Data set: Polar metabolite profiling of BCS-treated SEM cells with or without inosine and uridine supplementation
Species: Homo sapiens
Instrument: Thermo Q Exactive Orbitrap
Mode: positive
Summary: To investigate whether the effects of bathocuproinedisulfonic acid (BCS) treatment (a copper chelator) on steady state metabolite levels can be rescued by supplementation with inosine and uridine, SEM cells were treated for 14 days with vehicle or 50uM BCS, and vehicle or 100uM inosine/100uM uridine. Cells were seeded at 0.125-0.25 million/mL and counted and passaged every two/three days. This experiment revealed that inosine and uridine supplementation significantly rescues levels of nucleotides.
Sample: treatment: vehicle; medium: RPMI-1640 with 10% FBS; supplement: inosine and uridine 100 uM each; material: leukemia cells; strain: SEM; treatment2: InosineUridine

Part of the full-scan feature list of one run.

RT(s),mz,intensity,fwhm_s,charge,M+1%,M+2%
498,70.029,8.7e4,6,-,-,-
499,74.023,5.1e5,10,-,-,-
499,166.071,4.9e5,15,-,-,-
499,430.064,2.8e5,15,-,-,-
499,119.086,2.5e5,11,-,-,-
499,446.186,2.3e5,18,-,-,-
499,240.048,2.2e5,16,-,-,-
499,305.050,2.1e5,13,-,-,-
499,239.066,1.8e5,10,-,-,-
499,358.097,1.6e5,8,-,-,-
499,374.040,1.5e5,13,-,-,-
499,409.077,1.4e5,11,-,-,-
499,316.064,1.4e5,8,-,-,-
499,271.043,1.2e5,9,-,-,-
500,415.084,3.1e5,8,-,-,-
500,492.114,3.0e5,7,-,-,-
500,268.102,2.8e5,23,-,-,-
500,120.044,1.5e5,8,-,-,-
501,342.103,6.3e5,18,-,-,-
501,551.073,4.8e5,18,1,43,-
501,134.058,3.5e5,13,-,-,-
501,345.042,2.8e5,21,-,-,-
501,145.097,2.2e5,15,-,-,-
502,130.088,7.0e5,17,-,-,-
502,156.042,6.7e5,14,-,-,-
502,87.044,4.3e5,16,-,-,-
502,340.087,3.4e5,7,-,-,-
502,213.122,2.1e5,8,-,-,-
502,377.028,2.0e5,22,-,-,-
504,86.096,6.9e5,6,-,-,-
504,416.066,3.9e5,19,-,-,-
504,355.068,3.6e5,15,-,-,-
504,172.060,2.9e5,16,-,-,-
504,80.973,2.4e5,5,-,-,-
505,252.107,6.6e5,10,-,-,-
505,507.114,5.6e5,10,-,-,-
505,71.073,3.5e5,8,-,-,-
505,394.105,2.5e5,9,-,-,-
505,157.061,2.0e5,15,-,-,-
505,132.102,1.8e5,19,-,-,-
505,158.096,1.7e5,9,-,-,-
506,331.069,4.1e5,10,-,-,-
506,153.071,3.4e5,14,-,-,-
506,166.026,2.3e5,6,-,-,-
506,420.072,1.9e5,26,-,-,-
506,95.060,1.2e5,7,-,-,-
507,166.063,3.5e5,17,-,-,-
507,367.094,3.3e5,17,-,-,-
507,107.065,3.1e5,16,-,-,-
507,136.039,2.9e5,38,-,-,-
507,130.066,2.7e5,6,-,-,-
507,178.123,2.3e5,13,-,-,-
508,566.104,4.2e5,8,-,-,-
508,281.061,3.5e5,40,-,-,-
508,106.086,3.3e5,25,-,-,-
508,80.049,2.6e5,13,-,-,-
508,332.078,2.2e5,15,-,-,-
508,375.091,2.2e5,42,-,-,-
508,75.031,1.9e5,16,-,-,-
508,84.024,1.9e5,8,-,-,-
508,84.047,1.9e5,10,-,-,-
509,339.107,5.8e5,11,-,-,-
509,89.055,3.6e5,13,-,-,-
509,538.134,2.5e5,8,-,-,-
510,390.072,3.2e5,9,-,-,-
512,222.029,6.2e5,14,-,-,-
512,242.126,1.9e5,18,-,-,-
513,392.062,1.8e5,11,-,-,-
514,395.161,2.6e5,17,-,-,-
514,198.053,2.3e5,15,-,-,-
515,148.014,5.9e5,7,-,-,-
515,427.099,5.4e5,13,-,-,-
515,399.129,3.5e5,8,-,-,-
515,420.319,1.4e5,60,-,-,-
516,184.100,3.2e5,22,-,-,-
516,238.045,3.2e5,10,-,-,-
516,280.102,2.8e5,28,-,-,-
516,154.050,1.7e5,9,-,-,-
516,297.134,1.6e5,63,-,-,-
516,746.568,1.4e5,21,-,-,-
516,71.939,9.0e4,10,-,-,-
517,710.116,5.9e5,15,-,-,-
517,186.053,3.4e5,13,-,-,-
517,158.045,1.9e5,15,-,-,-
517,120.044,1.9e5,11,-,-,-
517,114.055,1.7e5,9,-,-,-
517,123.100,1.6e5,133,-,-,-
517,713.120,1.5e5,8,-,-,-
517,290.240,1.1e5,10,-,-,-
517,76.458,1.0e5,8,-,-,-
518,80.973,3.4e5,7,-,-,-
518,166.026,2.1e5,10,-,-,-
518,401.139,2.1e5,17,-,-,-
518,221.003,1.6e5,29,-,-,-
520,691.137,6.2e5,16,1,22,-
520,220.082,3.3e5,24,-,-,-
520,762.593,2.3e5,23,-,-,-
520,251.185,2.1e5,45,-,-,-
520,376.026,1.9e5,14,-,-,-
520,268.102,1.9e5,21,-,-,-
520,734.568,1.6e5,53,-,-,-
520,79.043,1.6e5,20,-,-,-
521,88.039,6.4e5,11,-,-,-
521,176.055,3.5e5,22,-,-,-
521,214.071,1.9e5,23,-,-,-
521,128.071,1.8e5,7,-,-,-
521,245.194,1.8e5,121,-,-,-
521,280.162,1.8e5,28,-,-,-
521,711.119,1.7e5,16,-,-,-
521,272.999,1.3e5,12,-,-,-
521,297.043,1.2e5,24,-,-,-
521,314.146,1.0e5,9,-,-,-
522,530.055,4.4e5,17,-,-,-
522,244.165,1.4e5,18,-,-,-
522,129.066,1.3e5,13,-,-,-
522,177.106,1.1e5,18,-,-,-
522,126.266,1.1e5,15,-,-,-
522,419.111,9.8e4,7,-,-,-
522,344.228,9.7e4,30,-,-,-
523,309.079,5.1e5,17,-,-,-
523,265.111,3.7e5,44,-,-,-
523,298.096,3.3e5,18,-,-,-
523,291.068,2.3e5,16,-,-,-
523,76.458,1.2e5,10,-,-,-
523,526.431,1.2e5,46,-,-,-
523,430.036,1.1e5,6,-,-,-
524,298.039,3.9e5,29,-,-,-
524,329.005,1.9e5,20,-,-,-
524,151.097,1.8e5,99,-,-,-
524,365.996,1.2e5,15,-,-,-
524,340.988,1.1e5,9,-,-,-
525,211.169,1.8e5,50,-,-,-
526,146.165,3.0e5,46,-,-,-
526,92.046,2.2e5,20,-,-,-
526,130.123,2.0e5,45,-,-,-
526,140.011,1.7e5,21,-,-,-
526,796.620,1.6e5,28,-,-,-
526,285.069,1.6e5,15,-,-,-
526,199.021,1.2e5,17,-,-,-
526,157.061,1.0e5,7,-,-,-
528,86.096,4.2e5,21,-,-,-
528,130.090,2.4e5,13,-,-,-
528,310.111,1.6e5,61,-,-,-
528,323.060,1.5e5,8,-,-,-
528,505.373,1.1e5,10,-,-,-
528,245.077,1.1e5,17,-,-,-
529,180.087,4.6e5,24,-,-,-
529,543.026,2.3e5,26,-,-,-
529,810.599,1.8e5,18,-,-,-
529,123.080,1.3e5,40,-,-,-
529,242.175,1.1e5,27,-,-,-
529,117.102,8.3e4,6,-,-,-
529,161.096,6.3e4,7,-,-,-
530,184.003,3.3e5,15,-,-,-
530,336.140,2.0e5,9,-,-,-
530,409.077,1.9e5,15,-,-,-
530,281.139,1.4e5,14,-,-,-
530,113.071,1.3e5,16,-,-,-
530,774.634,1.1e5,20,-,-,-
530,270.148,9.3e4,7,-,-,-
531,446.068,2.7e5,43,-,-,-
531,195.003,2.3e5,14,-,-,-
531,147.092,1.9e5,94,-,-,-
531,347.072,1.7e5,36,-,-,-
531,814.630,1.4e5,44,-,-,-
531,703.573,1.1e5,31,-,-,-
531,295.211,1.0e5,30,-,-,-
531,71.939,1.0e5,20,-,-,-
531,293.085,9.9e4,8,-,-,-
531,127.050,7.7e4,10,-,-,-
532,148.054,4.8e5,18,-,-,-
532,148.055,4.2e5,6,-,-,-
532,354.336,3.8e5,17,-,-,-
532,448.048,1.7e5,14,-,-,-
532,400.254,1.6e5,115,-,-,-
532,358.367,1.5e5,7,-,-,-
532,165.087,1.2e5,10,-,-,-
532,283.175,1.2e5,40,-,-,-
532,681.481,1.1e5,10,-,-,-
532,213.160,1.1e5,9,-,-,-
532,811.602,1.0e5,15,-,-,-
532,203.062,1.0e5,16,-,-,-
532,315.080,9.8e4,13,-,-,-
532,718.573,9.7e4,14,-,-,-
532,277.199,9.4e4,16,-,-,-
533,454.119,4.9e5,24,-,-,-
533,321.092,4.9e5,23,-,-,-
533,261.060,4.0e5,49,-,-,-
533,475.048,2.6e5,14,-,-,-
533,263.002,2.4e5,20,-,-,-
533,329.047,1.9e5,21,-,-,-
533,399.012,1.7e5,13,-,-,-
533,398.082,1.7e5,7,-,-,-
533,251.095,1.6e5,21,-,-,-
533,321.045,1.4e5,15,-,-,-
533,135.048,1.4e5,23,-,-,-
533,570.457,1.1e5,16,-,-,-
533,393.082,9.4e4,12,-,-,-
535,463.088,3.3e5,18,-,-,-
535,489.115,2.4e5,14,-,-,-
535,570.130,1.0e5,8,-,-,-
535,548.505,8.4e4,24,-,-,-
536,394.078,2.2e5,45,-,-,-
536,178.159,1.6e5,127,-,-,-
536,172.080,1.1e5,12,-,-,-
536,407.081,1.0e5,5,-,-,-
536,747.608,7.7e4,14,-,-,-
537,584.145,6.0e5,17,1,24,-
537,263.054,3.1e5,32,-,-,-
537,490.176,2.5e5,29,-,-,-
537,238.092,1.3e5,13,-,-,-
537,138.091,8.0e4,28,-,-,-
538,532.385,2.0e5,35,-,-,-
538,382.042,1.8e5,17,-,-,-
538,123.092,1.5e5,43,-,-,-
538,264.054,1.2e5,32,-,-,-
538,395.995,1.0e5,12,-,-,-
538,169.086,9.0e4,16,-,-,-
538,230.175,8.6e4,20,-,-,-
539,205.082,3.8e5,15,-,-,-
539,184.100,1.6e5,21,-,-,-
539,312.114,1.3e5,40,-,-,-
539,172.061,1.2e5,29,-,-,-
539,325.043,1.1e5,9,-,-,-
539,302.056,8.9e4,9,-,-,-
539,152.034,7.1e4,8,-,-,-
540,184.142,3.6e5,20,-,-,-
540,214.180,2.1e5,107,-,-,-
540,184.049,1.5e5,27,-,-,-
540,350.088,1.3e5,14,-,-,-
540,163.133,7.8e4,8,-,-,-
540,157.170,7.8e4,6,-,-,-
540,237.169,7.6e4,13,-,-,-
541,200.165,1.3e5,127,-,-,-
541,755.140,1.2e5,9,-,-,-
543,791.153,1.1e5,10,-,-,-
543,128.143,9.5e4,10,-,-,-
543,305.268,7.4e4,15,-,-,-
543,251.047,7.3e4,17,-,-,-
544,625.114,4.4e5,16,-,-,-
544,264.047,2.4e5,38,-,-,-
544,71.939,1.1e5,8,-,-,-
544,142.123,8.9e4,10,-,-,-
545,270.103,2.4e5,138,-,-,-
545,170.117,1.8e5,118,-,-,-
545,331.066,1.8e5,29,-,-,-
545,184.053,1.4e5,5,-,-,-
545,436.108,1.2e5,28,-,-,-
545,204.082,1.0e5,7,-,-,-
545,156.102,9.8e4,23,-,-,-
545,189.196,8.9e4,12,-,-,-
545,96.044,8.3e4,17,-,-,-
545,813.135,7.3e4,6,-,-,-
545,322.017,6.3e4,6,-,-,-
546,340.027,3.4e5,16,-,-,-
546,422.035,3.3e5,13,-,-,-
546,576.410,2.4e5,38,-,-,-
546,320.108,2.1e5,17,-,-,-
546,184.095,2.0e5,14,-,-,-
546,184.091,1.7e5,7,-,-,-
546,442.119,1.4e5,74,-,-,-
546,428.384,1.3e5,8,-,-,-
546,124.039,1.2e5,20,-,-,-
546,302.243,1.2e5,9,-,-,-
546,491.032,1.1e5,10,-,-,-
546,214.099,1.0e5,13,-,-,-
546,537.192,8.8e4,13,-,-,-
546,237.164,8.2e4,9,-,-,-
546,192.138,7.4e4,15,-,-,-
547,335.058,4.4e5,35,-,-,-
547,131.162,2.7e5,92,-,-,-
547,126.055,2.3e5,21,-,-,-
547,187.080,1.7e5,18,-,-,-
547,260.053,1.2e5,10,-,-,-
547,646.044,1.2e5,13,-,-,-
547,350.326,1.0e5,17,-,-,-
547,314.146,9.0e4,10,-,-,-
547,572.067,7.8e4,8,-,-,-
548,405.009,4.3e5,16,-,-,-
548,168.065,3.8e5,15,-,-,-
548,652.052,3.8e5,17,-,-,-
548,308.097,2.5e5,22,-,-,-
548,790.621,1.5e5,62,-,-,-
548,164.143,1.3e5,121,-,-,-
548,127.039,1.2e5,20,-,-,-
548,426.991,1.1e5,16,-,-,-
548,813.682,1.1e5,54,-,-,-
548,626.117,9.0e4,13,-,-,-
548,152.071,8.8e4,9,-,-,-
550,166.064,2.0e5,21,-,-,-
550,615.154,1.9e5,13,-,-,-
550,277.055,1.6e5,24,-,-,-
550,324.059,1.5e5,13,-,-,-
550,167.082,1.1e5,16,-,-,-
550,400.305,1.1e5,17,-,-,-
550,140.034,8.3e4,8,-,-,-
551,276.119,2.6e5,17,-,-,-
551,732.552,1.7e5,71,-,-,-
551,360.149,1.7e5,29,-,-,-
551,132.102,1.3e5,60,-,-,-
551,426.124,1.2e5,53,-,-,-
551,347.097,1.1e5,17,-,-,-
551,392.118,9.0e4,13,-,-,-
552,205.090,2.7e5,18,-,-,-
552,257.077,2.3e5,29,-,-,-
552,746.605,1.7e5,62,-,-,-
552,255.064,1.6e5,12,-,-,-
552,381.079,1.2e5,37,-,-,-
552,97.028,1.1e5,17,-,-,-
553,296.097,4.0e5,35,-,-,-
553,490.140,2.0e5,18,-,-,-
553,343.123,1.9e5,23,-,-,-
553,399.033,1.3e5,21,-,-,-
553,245.077,1.2e5,24,-,-,-
553,144.029,1.2e5,27,-,-,-
553,129.066,1.2e5,8,-,-,-
553,232.101,1.1e5,14,-,-,-
553,148.109,9.8e4,13,-,-,-
553,414.123,9.0e4,10,-,-,-
553,124.039,8.8e4,111,-,-,-
553,130.089,8.6e4,8,-,-,-
554,307.065,4.9e5,39,-,-,-
554,184.005,4.6e5,8,-,-,-
554,279.071,3.0e5,45,-,-,-
554,320.060,2.8e5,22,-,-,-
554,235.092,2.7e5,16,-,-,-
554,295.102,2.3e5,15,-,-,-
554,125.076,1.7e5,58,-,-,-
554,160.060,1.4e5,53,-,-,-
554,127.050,9.0e4,14,-,-,-
554,147.080,7.4e4,12,-,-,-
555,129.018,4.4e5,30,-,-,-
555,325.112,1.9e5,16,-,-,-
555,271.044,1.7e5,32,-,-,-
555,276.090,1.7e5,18,-,-,-
555,432.043,1.2e5,15,-,-,-
555,329.061,1.2e5,38,-,-,-
555,72.044,1.1e5,59,-,-,-
555,247.088,1.1e5,25,-,-,-
555,361.076,1.0e5,17,-,-,-
555,236.998,9.7e4,46,-,-,-
555,166.086,9.6e4,32,-,-,-
555,197.045,8.3e4,18,-,-,-
556,224.076,6.4e5,34,-,-,-
556,324.092,5.0e5,22,-,-,-
556,215.055,3.2e5,16,-,-,-
556,417.044,2.6e5,25,-,-,-
556,451.119,2.6e5,15,-,-,-
556,259.044,1.2e5,17,-,-,-
556,159.029,1.1e5,19,-,-,-
556,386.092,1.1e5,16,-,-,-
556,197.056,1.0e5,13,-,-,-
556,134.064,9.2e4,8,-,-,-
556,167.034,8.0e4,7,-,-,-
556,321.079,7.0e4,9,-,-,-
558,131.034,6.6e5,22,-,-,-
558,325.076,6.3e5,22,-,-,-
558,208.045,3.5e5,27,-,-,-
558,757.087,2.6e5,15,-,-,-
558,412.089,2.4e5,30,-,-,-
558,256.030,1.8e5,16,-,-,-
558,173.056,1.8e5,16,-,-,-
558,184.089,1.7e5,12,-,-,-
558,137.046,1.5e5,16,-,-,-
558,155.045,1.4e5,36,-,-,-
558,277.139,1.3e5,16,-,-,-
558,178.071,1.3e5,53,-,-,-
558,292.114,1.2e5,26,-,-,-
558,106.086,1.2e5,89,-,-,-
558,301.066,1.1e5,12,-,-,-
558,280.162,1.1e5,158,-,-,-
558,410.129,1.1e5,21,-,-,-
558,71.939,1.0e5,89,-,-,-
558,163.060,9.2e4,17,-,-,-
559,228.071,6.0e5,14,-,-,-
559,156.029,5.8e5,22,-,-,-
559,433.039,4.5e5,15,-,-,-
559,215.016,4.4e5,16,-,-,-
559,255.008,3.7e5,37,-,-,-
559,381.042,2.9e5,28,-,-,-
559,340.087,2.8e5,30,-,-,-
559,157.013,2.7e5,15,-,-,-
559,234.061,2.7e5,22,-,-,-
559,190.034,2.6e5,25,-,-,-
559,175.024,2.5e5,14,-,-,-
559,314.108,2.3e5,30,-,-,-
559,266.087,2.2e5,31,-,-,-
559,348.070,2.2e5,24,-,-,-
559,225.072,2.0e5,24,-,-,-
559,187.071,1.7e5,13,-,-,-
559,216.050,1.7e5,22,-,-,-
559,113.023,1.6e5,21,-,-,-
559,425.054,1.5e5,15,-,-,-
559,445.098,1.3e5,9,-,-,-
559,444.134,1.3e5,34,-,-,-
559,111.008,1.0e5,6,-,-,-
559,703.573,1.0e5,40,-,-,-
559,100.039,9.8e4,46,-,-,-
559,235.031,9.8e4,16,-,-,-
559,344.227,9.8e4,45,-,-,-
